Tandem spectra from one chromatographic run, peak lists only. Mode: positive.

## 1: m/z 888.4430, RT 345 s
mz,intensity
403.234,31
417.153,57
482.154,38
484.179,41
543.260,34
602.165,38
605.255,44
614.186,38
641.784,92
739.327,54
783.206,54
823.938,33
854.558,44
856.406,410
857.423,81
872.288,41
880.949,35
888.438,999

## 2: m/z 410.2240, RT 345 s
mz,intensity
121.036,448
128.050,263
149.023,686
163.081,336
193.146,248
224.093,606
231.147,273
250.197,355
252.121,545
256.072,453
262.151,253
268.107,273
272.214,248
295.061,416
328.143,321
328.189,246
335.213,999
410.222,798

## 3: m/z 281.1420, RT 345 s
mz,intensity
77.042,516
91.052,596
95.091,492
117.068,507
140.145,611
145.098,790
147.052,536
153.100,641
163.111,939
164.151,507
202.068,716
203.057,999
210.078,611
220.140,775
223.080,716
237.061,641
264.078,760
264.209,790

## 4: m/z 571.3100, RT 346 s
mz,intensity
144.079,647
146.072,443
226.139,480
255.144,544
286.259,619
375.212,455
379.271,480
394.998,733
402.111,493
406.054,480
410.120,582
436.816,455
442.970,999
467.290,670
552.453,518
553.243,518
554.242,493
554.384,493

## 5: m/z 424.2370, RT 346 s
mz,intensity
121.103,316
122.063,316
122.111,310
147.057,346
215.033,324
215.046,400
261.197,507
293.144,316
304.192,316
325.215,334
353.228,853
363.260,364
378.275,919
384.176,364
406.293,314
407.194,316
407.337,453
424.238,999

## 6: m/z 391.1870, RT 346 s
mz,intensity
95.086,403
100.116,999
105.034,716
120.083,373
122.058,403
175.114,319
182.149,337
206.083,493
213.132,397
231.081,289
250.137,397
251.122,525
276.741,620
277.141,307
285.203,560
362.287,566
373.213,406
373.274,337

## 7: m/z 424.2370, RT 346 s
mz,intensity
95.087,420
114.056,521
119.086,445
156.074,445
175.153,453
243.099,478
268.206,462
280.214,436
312.165,554
335.155,554
353.245,655
363.241,907
365.235,453
377.248,655
378.272,613
379.235,470
407.157,579
407.224,999

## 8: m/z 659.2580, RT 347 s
mz,intensity
166.090,54
173.084,27
204.057,32
204.066,106
285.124,858
286.129,57
301.121,98
303.135,999
304.135,49
325.124,115
358.148,40
476.184,30
524.213,36
569.247,28
593.971,30
627.270,39
641.265,140
642.272,48

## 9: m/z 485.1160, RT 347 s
mz,intensity
261.051,255
267.061,315
280.066,269
281.126,577
285.027,461
308.047,230
310.116,299
313.107,216
325.139,187
329.113,231
336.122,204
348.121,180
348.135,259
349.147,179
404.104,165
429.079,999
430.079,188
439.157,171

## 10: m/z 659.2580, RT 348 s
mz,intensity
166.086,51
204.065,145
243.111,41
285.125,699
286.124,38
303.138,999
304.134,105
304.149,59
325.124,73
462.170,40
583.252,35
605.697,33
627.252,72
630.228,42
641.255,63
641.273,49
642.259,48
659.253,38

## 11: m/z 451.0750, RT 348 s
mz,intensity
110.070,390
114.092,844
174.124,381
184.071,372
213.073,399
213.104,509
280.137,454
293.108,381
323.135,381
335.877,399
360.092,472
389.234,999
391.196,418
405.273,372
406.250,427
433.259,546
433.275,545
434.211,418

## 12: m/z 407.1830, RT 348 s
mz,intensity
105.071,714
114.096,684
126.132,792
133.103,923
136.086,825
209.124,836
213.195,738
232.111,662
293.180,640
322.267,825
333.202,614
347.191,999
349.203,997
351.214,836
363.219,966
375.660,836
389.202,784
407.183,933

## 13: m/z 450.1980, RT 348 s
mz,intensity
104.107,404
104.116,80
109.077,63
124.995,99
133.109,55
184.073,999
202.089,88
210.110,57
214.989,64
265.200,56
300.131,86
310.067,140
332.192,66
334.278,61
361.173,89
389.232,85
432.218,120
433.311,67

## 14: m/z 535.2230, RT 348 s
mz,intensity
157.095,112
244.184,161
265.128,164
283.035,118
340.179,109
367.179,127
375.069,109
416.157,136
417.178,158
433.084,139
435.461,139
469.368,245
495.364,139
511.306,173
514.301,158
518.180,124
518.299,112
535.230,999

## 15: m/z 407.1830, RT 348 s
mz,intensity
114.094,999
120.082,249
133.104,281
151.075,233
182.127,208
198.149,237
209.150,240
275.202,204
338.164,208
363.204,218
363.223,234
363.242,255
367.130,219
389.230,385
389.280,240
390.231,360
390.254,204
390.299,248

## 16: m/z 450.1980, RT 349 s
mz,intensity
86.096,58
93.070,54
104.108,544
105.111,79
125.006,65
133.094,52
157.112,46
163.110,43
184.074,999
188.078,61
203.019,46
253.111,53
253.140,51
331.138,44
351.236,44
385.096,86
408.310,59
433.276,63

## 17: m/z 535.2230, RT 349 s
mz,intensity
123.119,968
151.041,630
245.168,738
251.204,707
287.106,891
299.239,876
321.202,584
323.243,661
328.242,599
359.215,661
383.170,599
392.248,830
445.228,568
476.136,599
495.363,891
509.100,753
517.292,999
527.329,707

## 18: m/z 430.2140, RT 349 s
mz,intensity
120.075,273
171.116,273
172.076,282
195.143,389
207.062,387
207.071,306
207.079,394
210.090,259
215.114,219
263.091,201
266.867,393
305.162,999
337.136,183
349.120,231
368.080,201
390.166,325
393.203,580
413.275,219

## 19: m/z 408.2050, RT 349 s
mz,intensity
85.034,574
114.094,523
146.063,610
147.087,999
166.128,564
212.182,601
228.173,435
260.225,490
266.210,472
298.220,518
307.090,536
318.982,518
333.205,651
333.216,417
351.177,546
351.211,536
373.125,500
390.217,555

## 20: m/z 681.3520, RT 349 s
mz,intensity
135.123,530
161.064,612
163.080,469
212.082,469
309.166,571
399.221,428
454.413,448
484.220,428
491.323,551
510.229,530
537.343,999
542.059,561
573.177,581
574.400,540
592.176,551
638.168,520
664.519,469
677.800,448

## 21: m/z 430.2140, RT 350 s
mz,intensity
89.061,459
113.108,611
145.108,748
149.022,893
207.062,581
207.071,538
210.162,386
261.141,716
263.143,386
305.160,748
307.096,434
349.120,756
349.169,435
349.192,999
359.207,459
412.185,547
412.270,434
413.167,587

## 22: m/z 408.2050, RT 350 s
mz,intensity
114.091,635
175.111,447
189.069,512
209.053,411
227.182,750
242.162,555
264.161,635
276.158,411
303.142,361
326.283,483
333.213,584
334.209,375
335.241,844
347.216,382
351.208,664
391.177,801
395.207,822
408.209,999

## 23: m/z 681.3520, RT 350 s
mz,intensity
184.075,41
185.129,38
235.127,42
242.141,43
256.201,40
279.138,48
280.284,40
349.191,58
349.212,44
491.113,44
507.356,44
509.237,47
580.301,51
598.277,41
606.324,40
664.492,62
665.201,48
681.362,999

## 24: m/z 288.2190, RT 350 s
mz,intensity
91.056,68
95.086,112
100.044,49
107.053,48
109.104,63
117.073,144
123.093,43
149.105,66
159.081,79
161.113,86
173.095,49
173.105,100
177.095,51
206.101,117
224.240,394
242.248,999
243.254,54
270.225,70

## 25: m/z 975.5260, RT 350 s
mz,intensity
163.060,196
193.131,97
321.084,194
327.131,143
422.353,99
439.360,999
440.357,139
457.372,712
458.366,160
516.417,87
597.391,91
615.388,443
616.399,87
633.384,120
651.406,89
656.878,88
742.537,88
871.952,104

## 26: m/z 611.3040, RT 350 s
mz,intensity
137.097,438
228.164,520
255.120,999
266.164,601
285.237,540
286.248,601
385.151,653
458.181,435
518.244,449
538.387,612
538.421,592
538.930,798
551.285,438
554.573,510
570.254,449
594.302,746
602.214,489
602.741,438

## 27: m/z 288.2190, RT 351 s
mz,intensity
81.071,80
91.054,105
95.084,78
95.097,78
97.102,68
119.085,84
121.067,107
123.124,69
125.072,66
143.083,77
147.088,64
159.076,83
224.238,463
225.247,62
242.249,999
243.257,96
243.267,108
271.215,103

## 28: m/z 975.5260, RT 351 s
mz,intensity
159.027,86
159.032,168
221.158,80
339.087,82
421.351,471
439.360,999
440.363,340
457.374,820
458.381,210
488.188,135
615.387,208
616.379,81
634.396,118
694.227,122
816.468,82
901.453,94
957.277,100
975.527,286

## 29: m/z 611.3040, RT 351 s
mz,intensity
100.117,480
114.091,647
177.053,421
228.166,578
277.090,451
320.172,686
335.157,529
346.047,588
416.209,441
433.231,460
464.683,588
465.239,480
520.408,999
529.909,656
532.163,539
536.517,441
565.343,558
602.452,490

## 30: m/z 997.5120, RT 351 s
mz,intensity
191.186,76
203.138,42
263.077,37
365.130,37
393.354,52
403.349,63
421.344,116
455.363,36
691.425,38
722.215,39
853.469,37
872.950,57
897.056,53
938.483,46
965.295,39
982.695,52
988.544,65
997.502,999

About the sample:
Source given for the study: cover crops
Study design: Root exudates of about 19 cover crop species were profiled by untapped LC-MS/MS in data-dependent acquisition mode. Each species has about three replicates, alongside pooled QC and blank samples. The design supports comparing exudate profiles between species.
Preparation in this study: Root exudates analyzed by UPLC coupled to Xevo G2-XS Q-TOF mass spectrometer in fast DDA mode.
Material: root exudate
Data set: CoverCrop RootExudates LCMS/MS DDA
